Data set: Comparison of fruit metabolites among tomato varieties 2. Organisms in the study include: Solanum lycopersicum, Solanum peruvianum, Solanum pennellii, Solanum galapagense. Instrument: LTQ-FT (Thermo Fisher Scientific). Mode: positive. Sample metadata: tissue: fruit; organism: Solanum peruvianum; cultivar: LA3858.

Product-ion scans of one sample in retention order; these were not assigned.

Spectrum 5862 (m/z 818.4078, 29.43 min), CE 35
Intense (>25%): 679.8405, 680.4450, 736.5439, 777.7313, 786.5981
Moderate (5-25%): 472.3284, 665.7486, 722.3423, 778.4515, 801.0283

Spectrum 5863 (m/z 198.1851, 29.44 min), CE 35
Intense (>25%): 97.0280, 107.0997, 111.1453, 121.1371
Moderate (5-25%): 85.0247, 86.0434, 125.1415, 135.1385, 163.1825, 180.1546

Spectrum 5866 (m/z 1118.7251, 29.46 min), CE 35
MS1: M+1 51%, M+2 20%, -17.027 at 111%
Intense (>25%): 609.5447, 671.8748, 956.4561, 1100.7488

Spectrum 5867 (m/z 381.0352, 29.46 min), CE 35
Intense (>25%): 311.9904, 312.9809

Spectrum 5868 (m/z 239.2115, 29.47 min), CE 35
Intense (>25%): 89.0698, 133.1511, 192.9976, 203.2008, 208.1625, 221.1646
Moderate (5-25%): 87.1119, 131.0619, 177.0633, 179.1992

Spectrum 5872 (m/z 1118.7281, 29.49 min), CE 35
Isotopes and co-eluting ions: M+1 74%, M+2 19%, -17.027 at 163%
Intense (>25%): 633.2598, 733.5286, 767.8926, 834.3442, 1037.2102, 1061.0916, 1099.7203
Moderate (5-25%): 419.6966, 981.2078

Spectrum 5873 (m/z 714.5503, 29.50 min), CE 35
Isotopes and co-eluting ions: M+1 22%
Intense (>25%): 552.6307, 573.7561, 605.5134, 613.2321, 625.1537, 696.5620, 697.2784
Moderate (5-25%): 284.3254, 534.3557, 669.5285

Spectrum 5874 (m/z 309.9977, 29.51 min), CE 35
Intense (>25%): 246.0482, 268.0302, 281.9700
Moderate (5-25%): 202.0758, 204.0917, 208.1682, 209.0685, 244.0463, 245.2154, 247.0133

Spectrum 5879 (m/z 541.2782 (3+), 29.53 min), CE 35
Intense (>25%): 736.5338
Moderate (5-25%): 491.3311, 509.6708, 525.6719
Faint (<5%): 497.6557, 680.0723, 737.3810

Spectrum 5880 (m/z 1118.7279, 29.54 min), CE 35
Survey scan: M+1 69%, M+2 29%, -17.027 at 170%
Intense (>25%): 608.7191, 680.2034, 936.0123, 1059.0161, 1085.2009
Moderate (5-25%): 691.3682, 987.3049, 1061.7830

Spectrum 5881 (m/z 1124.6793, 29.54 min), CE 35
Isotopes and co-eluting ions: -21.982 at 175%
Intense (>25%): 1066.5715
Moderate (5-25%): 995.6041, 1065.4978, 1106.6904
Faint (<5%): 864.4211, 1038.6211, 1062.5488, 1067.5889, 1096.6052, 1105.8064

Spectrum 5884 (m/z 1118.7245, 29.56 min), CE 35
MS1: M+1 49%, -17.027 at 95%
Intense (>25%): 372.2518, 377.2834, 618.4034, 666.1834, 667.6686, 874.5881, 1051.5769, 1072.9336, 1087.0718, 1100.0510

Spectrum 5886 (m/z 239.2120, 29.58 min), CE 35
Intense (>25%): 133.1098, 204.1011, 221.2267, 230.2822
Moderate (5-25%): 123.1309, 131.1423, 169.1644, 195.0917, 197.1784, 203.0427

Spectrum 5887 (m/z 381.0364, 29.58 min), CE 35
Intense (>25%): 311.9758, 312.9778

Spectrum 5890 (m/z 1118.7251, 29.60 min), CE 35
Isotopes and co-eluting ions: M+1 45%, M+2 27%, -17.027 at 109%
Intense (>25%): 668.3371, 989.4318, 1037.3241
Moderate (5-25%): 761.3500, 824.0814, 956.1445, 1101.0232

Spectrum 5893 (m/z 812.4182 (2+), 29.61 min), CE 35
Intense (>25%): 681.1631, 736.9292, 737.7794, 789.5135
Moderate (5-25%): 680.2685, 723.8782, 738.4611, 795.1240, 1166.5994, 1167.5137

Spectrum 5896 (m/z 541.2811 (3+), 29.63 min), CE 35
Intense (>25%): 736.5583
Moderate (5-25%): 491.3848, 509.7085, 680.0502
Faint (<5%): 497.9152, 525.6591, 583.0096, 737.4368

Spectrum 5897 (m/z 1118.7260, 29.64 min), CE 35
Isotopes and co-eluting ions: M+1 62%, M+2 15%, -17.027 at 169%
Intense (>25%): 797.2120, 926.7607, 938.1405, 1014.2250, 1091.7078, 1099.9091, 1109.7313
Moderate (5-25%): 421.1931, 630.6075, 862.0391

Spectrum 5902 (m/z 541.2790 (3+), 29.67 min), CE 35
Intense (>25%): 736.5330
Moderate (5-25%): 491.3210, 509.6077, 525.7046
Faint (<5%): 497.9865, 582.7956, 679.7842, 680.5203

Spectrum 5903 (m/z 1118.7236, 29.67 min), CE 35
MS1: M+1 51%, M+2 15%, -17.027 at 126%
Intense (>25%): 357.2617, 829.4684, 876.3519, 938.4948
Moderate (5-25%): 388.2162, 435.4572, 1083.4397

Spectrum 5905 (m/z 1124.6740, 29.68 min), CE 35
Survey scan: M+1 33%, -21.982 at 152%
Intense (>25%): 1065.5675, 1066.5927
Moderate (5-25%): 995.6384, 1105.5455, 1106.6084
Faint (<5%): 994.5320, 1038.6329, 1067.5583, 1096.6223

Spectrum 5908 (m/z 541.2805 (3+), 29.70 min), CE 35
Intense (>25%): 736.3109, 736.9927
Moderate (5-25%): 491.3724, 497.9257, 509.6529, 525.5584, 679.9980
Faint (<5%): 481.9366, 582.7151, 626.2128

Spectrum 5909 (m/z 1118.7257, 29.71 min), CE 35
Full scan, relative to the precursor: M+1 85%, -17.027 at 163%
Intense (>25%): 682.7632, 957.4484, 960.1569, 1038.2965, 1060.2141, 1073.5735, 1100.2065
Moderate (5-25%): 485.9548, 1058.1525

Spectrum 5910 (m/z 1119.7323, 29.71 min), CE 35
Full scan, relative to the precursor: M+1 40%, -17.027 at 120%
Intense (>25%): 682.8775, 724.2305, 876.6990, 1092.8715

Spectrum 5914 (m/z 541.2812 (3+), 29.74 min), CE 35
Intense (>25%): 736.5475
Moderate (5-25%): 491.3483, 509.7404
Faint (<5%): 497.7094, 525.6116, 582.8821, 680.0252

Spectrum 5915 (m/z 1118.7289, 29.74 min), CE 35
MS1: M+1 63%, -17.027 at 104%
Intense (>25%): 691.9545, 794.4622, 956.4991
Moderate (5-25%): 630.0618, 1082.6102, 1100.4426

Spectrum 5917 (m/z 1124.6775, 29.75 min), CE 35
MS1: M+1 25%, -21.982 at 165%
Intense (>25%): 1065.7043, 1066.6471, 1106.6752
Moderate (5-25%): 995.5452, 1105.7523
Faint (<5%): 994.5734, 1038.6692, 1062.6536, 1067.6912, 1096.7356

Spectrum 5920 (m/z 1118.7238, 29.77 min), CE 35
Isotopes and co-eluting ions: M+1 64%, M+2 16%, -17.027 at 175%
Intense (>25%): 890.3529, 1058.0909, 1081.9415, 1086.9884, 1100.4333
Moderate (5-25%): 661.9484, 675.4574, 830.2823, 1053.8298

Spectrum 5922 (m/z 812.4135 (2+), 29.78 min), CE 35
Intense (>25%): 680.6166, 681.4273, 737.0884, 737.8801, 789.4244
Moderate (5-25%): 724.0386, 738.4833, 794.6507, 1165.5648, 1166.5615

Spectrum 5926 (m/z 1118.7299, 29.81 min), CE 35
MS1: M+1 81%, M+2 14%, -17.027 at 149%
Intense (>25%): 1037.7253, 1043.5796, 1100.4541
Moderate (5-25%): 610.4879, 744.3806, 778.4184, 926.4039

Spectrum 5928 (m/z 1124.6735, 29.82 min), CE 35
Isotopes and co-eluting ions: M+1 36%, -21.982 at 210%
Intense (>25%): 1065.6406, 1066.5989
Moderate (5-25%): 995.6422, 1105.7407, 1106.6497
Faint (<5%): 994.4785, 1038.5732, 1096.7349

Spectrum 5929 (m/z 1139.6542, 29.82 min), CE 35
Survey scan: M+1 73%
Intense (>25%): 1081.5010, 1121.5808
Faint (<5%): 1010.5615, 1053.5847, 1082.6078, 1111.6260

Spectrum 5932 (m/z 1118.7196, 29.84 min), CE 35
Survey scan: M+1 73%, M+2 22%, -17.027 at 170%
Intense (>25%): 677.3363, 751.5115, 907.3973, 1015.5552, 1072.2161, 1091.9769
Moderate (5-25%): 514.0137, 1082.4532

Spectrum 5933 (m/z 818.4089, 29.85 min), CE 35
Intense (>25%): 680.0307, 736.4801, 777.9570, 786.5997
Moderate (5-25%): 472.2485, 665.9865, 722.6263, 744.5651, 795.8920, 801.1686

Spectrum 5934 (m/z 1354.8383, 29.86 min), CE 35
Intense (>25%): 901.5681, 1007.4054, 1191.5496, 1294.5410
Moderate (5-25%): 1094.0442

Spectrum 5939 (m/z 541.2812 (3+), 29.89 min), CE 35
Intense (>25%): 736.2911, 736.9183
Moderate (5-25%): 491.3466, 497.8978, 509.7438, 525.6326, 679.7702
Faint (<5%): 582.6632, 626.2747, 680.4694

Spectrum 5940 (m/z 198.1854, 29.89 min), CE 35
Intense (>25%): 79.0906, 81.1112, 93.1208, 95.1019, 107.0987, 121.1538, 125.1456, 156.1349, 180.1849
Moderate (5-25%): 67.0987

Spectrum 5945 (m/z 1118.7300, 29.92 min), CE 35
Intense (>25%): 609.3813, 796.6638, 846.2405, 870.3521, 955.7545, 956.8314
Moderate (5-25%): 908.7323, 925.0586, 1086.4624

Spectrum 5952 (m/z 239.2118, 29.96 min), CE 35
Intense (>25%): 203.0419, 221.1789
Moderate (5-25%): 133.0084, 141.0657, 193.0899, 208.2087, 217.2238, 229.7861, 230.8008
Faint (<5%): 137.1118

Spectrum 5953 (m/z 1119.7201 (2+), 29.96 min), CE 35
Intense (>25%): 794.4740, 856.3978, 927.0231, 958.6653, 985.4775, 1087.3628
Moderate (5-25%): 753.1149, 786.0410

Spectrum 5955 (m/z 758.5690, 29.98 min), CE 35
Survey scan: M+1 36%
Intense (>25%): 478.3989, 496.4515, 502.4335, 558.7252, 573.4662, 614.4840
Moderate (5-25%): 519.2939, 520.3017, 596.3991, 697.5485

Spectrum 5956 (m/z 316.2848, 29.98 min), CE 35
Intense (>25%): 280.2986, 298.2771
Moderate (5-25%): 262.2164
Faint (<5%): 109.0899, 137.1142, 239.2768, 242.2214, 251.1956, 263.2924

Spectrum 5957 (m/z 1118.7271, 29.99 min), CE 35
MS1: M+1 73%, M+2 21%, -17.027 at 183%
Intense (>25%): 543.4415, 651.0895, 794.7289, 884.3779, 955.5780, 956.5726, 1073.3865, 1082.8433, 1100.6414, 1101.3212

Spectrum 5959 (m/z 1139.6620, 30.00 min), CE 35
Intense (>25%): 1081.5551, 1121.5690
Faint (<5%): 1010.5626, 1053.6171, 1082.6865, 1111.6006, 1122.5873

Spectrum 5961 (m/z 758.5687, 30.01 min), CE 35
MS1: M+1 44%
Intense (>25%): 329.3009, 403.7648, 478.5179, 496.4340, 502.3947
Moderate (5-25%): 280.9218, 395.1932, 518.7208, 656.8694, 722.7963

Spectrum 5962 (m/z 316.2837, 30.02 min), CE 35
Intense (>25%): 280.3524, 298.2511
Moderate (5-25%): 262.2084
Faint (<5%): 250.3102, 268.2854

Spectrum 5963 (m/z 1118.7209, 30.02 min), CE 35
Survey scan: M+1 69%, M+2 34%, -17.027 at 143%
Intense (>25%): 957.2133, 981.9512, 1014.6306, 1101.3651

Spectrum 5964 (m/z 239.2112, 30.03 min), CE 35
Intense (>25%): 183.1832, 193.2425, 208.0840, 221.2227
Moderate (5-25%): 133.1436, 139.0468, 177.2018, 196.9978, 211.1171, 222.1922

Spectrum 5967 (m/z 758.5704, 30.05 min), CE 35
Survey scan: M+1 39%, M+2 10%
Intense (>25%): 496.4407, 502.4784
Moderate (5-25%): 436.9094, 478.3711, 483.0715, 573.9265, 578.2247, 649.4124, 683.7410, 740.1805

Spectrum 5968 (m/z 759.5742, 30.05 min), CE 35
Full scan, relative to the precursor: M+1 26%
Intense (>25%): 342.0904, 478.6833, 496.0177, 502.5544, 503.2955, 519.0558, 575.4871, 666.6580, 671.4866, 741.2378

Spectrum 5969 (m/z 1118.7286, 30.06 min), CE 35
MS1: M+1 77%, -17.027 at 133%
Intense (>25%): 602.1954, 634.6155, 1002.9946, 1102.3455
Moderate (5-25%): 703.3029, 791.1411, 794.3693, 889.2903, 974.5876, 1061.3597

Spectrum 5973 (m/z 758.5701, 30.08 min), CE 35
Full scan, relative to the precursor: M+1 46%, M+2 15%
Intense (>25%): 496.3217, 502.3090, 596.0847
Moderate (5-25%): 281.0572, 299.0753, 478.5715, 488.3355, 575.4791, 639.5064, 654.1386

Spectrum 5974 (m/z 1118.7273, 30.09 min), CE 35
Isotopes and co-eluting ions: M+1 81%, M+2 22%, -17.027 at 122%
Intense (>25%): 566.9136, 666.3270, 882.4884, 1074.2976
Moderate (5-25%): 880.9891, 956.3169, 1003.3405, 1044.2671

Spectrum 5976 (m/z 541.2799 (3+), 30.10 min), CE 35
Intense (>25%): 736.5132
Moderate (5-25%): 491.3792, 509.7234, 525.6344, 680.0532
Faint (<5%): 497.8474, 737.4061

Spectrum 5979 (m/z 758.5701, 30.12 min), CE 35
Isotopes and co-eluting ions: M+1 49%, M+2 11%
Intense (>25%): 281.2546, 357.1436, 478.3117, 496.3565, 502.1470, 503.0153, 558.4803, 727.5215, 730.3565, 740.2872

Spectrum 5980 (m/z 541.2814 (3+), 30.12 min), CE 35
Intense (>25%): 736.5748
Moderate (5-25%): 491.3394, 509.6959, 525.7141, 680.0392
Faint (<5%): 497.7956, 582.7955, 737.4040

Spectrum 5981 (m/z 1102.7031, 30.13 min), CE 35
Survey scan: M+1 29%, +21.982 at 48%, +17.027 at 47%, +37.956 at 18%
Intense (>25%): 485.3768, 648.3849, 665.2490, 666.3513, 1084.5796
Moderate (5-25%): 486.3840, 608.4570, 647.2064, 892.4116, 1044.4298

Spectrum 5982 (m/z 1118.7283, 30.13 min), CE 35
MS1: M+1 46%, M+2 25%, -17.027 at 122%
Intense (>25%): 562.8951, 671.2695, 683.1409, 794.3970, 1058.3555, 1081.8170
Moderate (5-25%): 520.4185

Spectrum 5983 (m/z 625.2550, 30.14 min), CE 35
Intense (>25%): 413.3216, 462.1375, 488.2439, 607.2938
Moderate (5-25%): 325.1868, 351.1536, 381.2231, 395.3245, 593.3237
Faint (<5%): 415.2546

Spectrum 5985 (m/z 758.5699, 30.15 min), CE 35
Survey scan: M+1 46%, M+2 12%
Intense (>25%): 281.1994, 325.1459, 478.3585, 496.2499, 502.2699, 573.4536, 596.5610, 672.4993
Moderate (5-25%): 595.5090, 693.6072

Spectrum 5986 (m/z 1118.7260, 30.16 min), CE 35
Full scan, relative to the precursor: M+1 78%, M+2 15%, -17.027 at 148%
Intense (>25%): 327.4069, 510.2510, 667.0768, 681.2983, 849.6512, 1057.5591

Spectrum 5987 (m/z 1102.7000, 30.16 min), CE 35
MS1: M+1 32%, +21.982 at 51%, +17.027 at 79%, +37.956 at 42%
Intense (>25%): 648.3998, 665.2209, 666.3515, 1084.5057
Moderate (5-25%): 485.4584, 486.3977, 647.3063, 892.4163, 971.3109, 1044.4673

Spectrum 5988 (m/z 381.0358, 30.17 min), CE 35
Intense (>25%): 311.9982, 313.0204

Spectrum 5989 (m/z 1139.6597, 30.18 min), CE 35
Intense (>25%): 1081.5264, 1121.5908
Faint (<5%): 1010.5105, 1053.6099, 1082.5488, 1111.5986

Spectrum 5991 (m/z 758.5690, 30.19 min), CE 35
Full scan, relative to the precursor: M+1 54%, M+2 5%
Intense (>25%): 502.5165, 520.2270
Moderate (5-25%): 266.9514, 355.1108, 428.8510, 478.4600, 496.2569, 573.2695, 575.4039, 736.2892

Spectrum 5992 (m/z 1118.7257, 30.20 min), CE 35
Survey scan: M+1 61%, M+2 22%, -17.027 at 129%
Intense (>25%): 666.1052, 681.2435, 682.1740, 892.4486, 927.7478, 1044.1414, 1090.7705, 1100.2388

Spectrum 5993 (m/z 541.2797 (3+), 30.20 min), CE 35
Intense (>25%): 736.2884, 736.8950
Moderate (5-25%): 491.3803, 497.9523, 509.6747, 525.5281, 680.0853
Faint (<5%): 456.3102, 482.0598, 582.7034

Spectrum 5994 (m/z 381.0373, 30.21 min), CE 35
Intense (>25%): 312.0136, 312.9992

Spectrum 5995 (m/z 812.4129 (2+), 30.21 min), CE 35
Intense (>25%): 680.4865, 681.3029, 736.8947, 737.7534, 789.3564
Moderate (5-25%): 666.6356, 723.2516, 724.0401, 738.4390, 1166.5370

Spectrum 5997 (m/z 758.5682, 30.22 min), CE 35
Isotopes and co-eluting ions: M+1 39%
Intense (>25%): 496.4346, 502.3685
Moderate (5-25%): 266.8547, 281.1005, 341.1766, 478.5496, 628.9343, 639.8869, 722.3882, 740.2885

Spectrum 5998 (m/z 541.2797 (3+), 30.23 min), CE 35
Intense (>25%): 736.5256
Moderate (5-25%): 491.3906, 509.7857, 525.6762
Faint (<5%): 497.8582, 680.0126, 737.4274

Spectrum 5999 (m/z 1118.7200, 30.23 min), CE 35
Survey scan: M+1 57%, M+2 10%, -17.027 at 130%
Intense (>25%): 682.5891, 972.6760, 989.5790, 1100.4653, 1101.5557
Moderate (5-25%): 624.4177, 664.3997

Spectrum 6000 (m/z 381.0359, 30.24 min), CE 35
Intense (>25%): 311.9666, 312.9729

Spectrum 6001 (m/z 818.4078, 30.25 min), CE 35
Intense (>25%): 679.9826, 736.4681, 778.1044, 786.3388, 786.9399
Moderate (5-25%): 472.1714, 665.9964, 722.3619, 744.4344, 801.0170

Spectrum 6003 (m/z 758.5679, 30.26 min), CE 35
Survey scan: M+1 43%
Intense (>25%): 341.0215, 478.4932, 479.5817, 496.1367, 502.4376, 520.0228, 523.4406, 629.6042, 677.1317, 741.2271

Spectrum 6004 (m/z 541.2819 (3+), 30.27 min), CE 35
Intense (>25%): 736.5294
Moderate (5-25%): 491.2950, 509.8113, 525.6010
Faint (<5%): 497.6779, 680.0141, 737.4072

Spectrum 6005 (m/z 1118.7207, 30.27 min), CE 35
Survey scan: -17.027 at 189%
Intense (>25%): 666.0087, 942.4827, 1100.5298
Moderate (5-25%): 484.1354, 565.5629, 575.0511, 635.6959, 794.5675, 990.3547, 1006.7070

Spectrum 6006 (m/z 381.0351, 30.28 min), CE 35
Intense (>25%): 311.9979, 313.0107

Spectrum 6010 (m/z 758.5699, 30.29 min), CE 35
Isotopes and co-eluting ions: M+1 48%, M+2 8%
Intense (>25%): 340.9530, 429.1500, 443.2410, 478.3257, 496.4522, 502.4459, 573.2496, 596.3881, 682.4549, 704.2043

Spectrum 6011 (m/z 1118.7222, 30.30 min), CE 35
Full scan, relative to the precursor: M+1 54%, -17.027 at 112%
Intense (>25%): 595.2711, 745.5226, 956.3557, 989.1975
Moderate (5-25%): 1058.3230, 1101.9133

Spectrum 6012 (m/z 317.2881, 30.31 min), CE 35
Intense (>25%): 281.3169, 299.2638
Faint (<5%): 246.2849, 251.3147, 252.2893, 264.2818

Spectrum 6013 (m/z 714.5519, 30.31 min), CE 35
Intense (>25%): 534.2952, 538.8956, 552.9892, 567.5894, 573.3454, 647.1547, 659.2571, 679.3011, 696.2170, 697.4487

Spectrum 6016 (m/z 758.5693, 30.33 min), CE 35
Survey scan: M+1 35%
Intense (>25%): 281.1340, 478.2791, 496.3428, 502.3902, 740.1094
Moderate (5-25%): 339.3546, 443.4610, 617.4317, 712.0250, 726.5878

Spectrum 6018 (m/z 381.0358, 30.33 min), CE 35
Intense (>25%): 311.9922, 312.9525

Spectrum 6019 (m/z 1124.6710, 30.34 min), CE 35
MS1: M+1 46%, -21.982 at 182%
Intense (>25%): 1065.5813, 1066.5903
Moderate (5-25%): 995.6664, 1105.8068, 1106.6721
Faint (<5%): 994.5551, 1038.5780, 1067.7466, 1096.6910

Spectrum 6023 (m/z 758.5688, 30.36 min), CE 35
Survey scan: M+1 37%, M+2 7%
Intense (>25%): 478.4797, 496.2670, 502.4294, 740.4225
Moderate (5-25%): 316.3160, 464.2839, 503.0881, 575.2360, 643.1076, 676.6357

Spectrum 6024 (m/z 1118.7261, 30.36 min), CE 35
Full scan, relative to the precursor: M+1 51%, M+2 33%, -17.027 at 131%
Intense (>25%): 827.3552, 943.4495, 1100.4644
Moderate (5-25%): 324.3776, 908.4052, 926.4615, 954.4547

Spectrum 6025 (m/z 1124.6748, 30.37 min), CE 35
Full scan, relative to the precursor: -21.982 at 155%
Intense (>25%): 1065.7588, 1066.6437
Moderate (5-25%): 995.6458, 1105.8130, 1106.6240
Faint (<5%): 864.3711, 994.5703, 1038.6068, 1067.6987, 1096.5874

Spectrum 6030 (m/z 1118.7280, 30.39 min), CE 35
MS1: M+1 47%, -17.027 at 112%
Intense (>25%): 502.3682, 799.4559, 955.9534, 1058.8789, 1100.1953, 1100.9337
Moderate (5-25%): 547.0016, 1072.9232

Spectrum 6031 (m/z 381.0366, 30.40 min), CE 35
Intense (>25%): 311.9861, 313.0051

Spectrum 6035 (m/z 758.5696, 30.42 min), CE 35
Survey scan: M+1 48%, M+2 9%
Intense (>25%): 478.2978, 496.4089, 502.3219
Moderate (5-25%): 281.1155, 440.3585, 523.3012, 638.0018, 696.8452, 713.8472, 727.8513

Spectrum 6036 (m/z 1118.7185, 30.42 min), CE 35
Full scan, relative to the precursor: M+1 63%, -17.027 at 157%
Intense (>25%): 325.3871, 610.3202, 666.2113, 732.7616, 761.8907, 805.3595, 930.6475, 1001.8828, 1074.2634, 1100.4769

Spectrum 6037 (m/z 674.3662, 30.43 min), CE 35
Intense (>25%): 527.2717
Moderate (5-25%): 299.1722, 427.2883, 509.3805, 545.3182, 656.2781
Faint (<5%): 274.1304, 413.2886, 424.3515, 442.2814

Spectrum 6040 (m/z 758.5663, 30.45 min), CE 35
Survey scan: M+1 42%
Intense (>25%): 478.1040, 496.3029, 502.1781, 732.0343
Moderate (5-25%): 281.2158, 425.2159, 448.3293, 501.2308, 559.4244, 573.6789

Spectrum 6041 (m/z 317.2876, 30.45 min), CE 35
Intense (>25%): 281.3140, 299.3150
Moderate (5-25%): 263.2928
Faint (<5%): 252.2914, 264.2652, 269.3333

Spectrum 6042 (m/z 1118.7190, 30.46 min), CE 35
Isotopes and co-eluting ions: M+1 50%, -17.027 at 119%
Intense (>25%): 794.4172, 862.5752, 1092.1453, 1101.1069

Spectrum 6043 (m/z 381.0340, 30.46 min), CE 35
Intense (>25%): 312.0321, 313.0067

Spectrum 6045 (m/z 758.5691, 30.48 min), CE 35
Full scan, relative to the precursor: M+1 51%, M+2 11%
Intense (>25%): 341.9613, 443.2706, 478.2982, 496.1769, 502.0790, 530.3727, 538.3141, 657.2283, 685.5920, 740.0137

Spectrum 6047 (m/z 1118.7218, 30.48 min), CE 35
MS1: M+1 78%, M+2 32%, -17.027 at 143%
Intense (>25%): 682.1418
Moderate (5-25%): 552.2594, 1101.4456

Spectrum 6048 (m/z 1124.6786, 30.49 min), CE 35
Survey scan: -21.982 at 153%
Intense (>25%): 1065.7098, 1066.6630
Moderate (5-25%): 995.5884, 1105.8333, 1106.6599
Faint (<5%): 994.7175, 1038.6851, 1067.5842, 1096.5591

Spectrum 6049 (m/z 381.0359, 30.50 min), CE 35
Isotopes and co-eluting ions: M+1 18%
Intense (>25%): 312.0024, 312.9906

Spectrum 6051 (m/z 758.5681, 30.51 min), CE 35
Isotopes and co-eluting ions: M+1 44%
Intense (>25%): 428.9019, 478.3591, 496.3398, 502.3869, 575.5148, 595.7083, 623.3022, 702.6133, 740.2489
Moderate (5-25%): 520.3706

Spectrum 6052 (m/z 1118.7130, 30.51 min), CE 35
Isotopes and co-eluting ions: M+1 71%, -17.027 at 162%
Intense (>25%): 550.8664, 667.9654, 736.2288, 955.8065, 1018.3582, 1042.9937, 1100.5767
Moderate (5-25%): 981.1516

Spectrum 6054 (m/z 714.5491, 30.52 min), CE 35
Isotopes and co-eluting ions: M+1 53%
Intense (>25%): 503.6034, 573.4952, 585.6353, 648.2712, 695.9213, 696.5251, 697.3220
Moderate (5-25%): 641.1479, 670.7343, 682.4388

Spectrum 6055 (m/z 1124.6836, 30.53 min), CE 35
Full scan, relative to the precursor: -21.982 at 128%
Intense (>25%): 1065.5867, 1066.5800, 1106.6218
Moderate (5-25%): 995.5991, 1105.5837
Faint (<5%): 994.7498, 1038.5986, 1067.6906, 1096.6110

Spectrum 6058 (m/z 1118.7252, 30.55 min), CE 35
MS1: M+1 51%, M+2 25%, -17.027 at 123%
Intense (>25%): 681.1553, 703.5110, 714.3895, 795.5528, 1029.7292, 1101.6201
Moderate (5-25%): 648.2716, 920.4778, 1082.7373, 1090.6053

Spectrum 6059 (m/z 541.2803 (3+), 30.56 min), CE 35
Intense (>25%): 736.5349
Moderate (5-25%): 491.3628, 509.7139, 525.6293, 680.1984
Faint (<5%): 482.2160, 497.9279, 737.4359

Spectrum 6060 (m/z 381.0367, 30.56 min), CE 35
Intense (>25%): 312.1451, 313.0158

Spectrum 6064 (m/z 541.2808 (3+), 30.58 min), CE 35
Intense (>25%): 736.5108
Moderate (5-25%): 491.3427, 509.6910, 525.7544
Faint (<5%): 497.8510, 680.0262

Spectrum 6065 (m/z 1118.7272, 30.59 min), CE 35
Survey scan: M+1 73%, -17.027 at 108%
Intense (>25%): 633.3054, 696.4175, 743.6255, 768.2124, 956.4392, 969.8799, 1093.6562, 1100.0608
Moderate (5-25%): 1082.0612

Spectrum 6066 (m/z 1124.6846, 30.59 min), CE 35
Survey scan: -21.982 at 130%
Intense (>25%): 1065.5455, 1066.5679
Moderate (5-25%): 995.5956, 1105.7554, 1106.6511
Faint (<5%): 994.5847, 1037.7855, 1038.6826, 1067.6313, 1096.6866

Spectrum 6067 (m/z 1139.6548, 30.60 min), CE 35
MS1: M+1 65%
Intense (>25%): 1081.5337, 1121.5597
Faint (<5%): 1010.4958, 1053.5981, 1082.5491, 1111.6324

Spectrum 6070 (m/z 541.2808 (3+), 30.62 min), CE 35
Intense (>25%): 736.5001
Moderate (5-25%): 491.4405, 509.7023
Faint (<5%): 497.9189, 525.5977, 582.8263, 679.7177, 680.3627, 737.5373

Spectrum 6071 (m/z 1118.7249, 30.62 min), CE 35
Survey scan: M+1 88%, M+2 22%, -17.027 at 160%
Intense (>25%): 775.5242, 794.2664, 956.0076, 992.2515, 1005.0724, 1044.9612, 1082.3792, 1100.4425
Moderate (5-25%): 649.4000, 898.1836

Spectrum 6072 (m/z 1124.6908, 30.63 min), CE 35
Intense (>25%): 1066.6042, 1106.5254
Moderate (5-25%): 995.6008, 1065.7501
Faint (<5%): 864.5476, 1038.4849, 1067.6470, 1096.6611

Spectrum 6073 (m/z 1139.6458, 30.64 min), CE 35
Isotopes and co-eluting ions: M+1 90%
Intense (>25%): 1081.5330, 1121.5990
Faint (<5%): 1010.5724, 1053.5190, 1082.6406, 1111.5818

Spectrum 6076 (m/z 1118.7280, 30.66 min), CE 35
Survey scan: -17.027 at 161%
Intense (>25%): 532.0574, 739.4162, 751.4875, 818.3596, 956.3741, 1045.2742, 1082.3760
Moderate (5-25%): 794.0768, 794.9448, 938.5065

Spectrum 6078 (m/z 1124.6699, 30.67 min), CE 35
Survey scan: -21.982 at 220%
Intense (>25%): 1065.5428, 1066.5985, 1106.6240
Moderate (5-25%): 994.5928, 995.6483, 1105.6465
Faint (<5%): 1038.6117, 1067.6138, 1096.6785
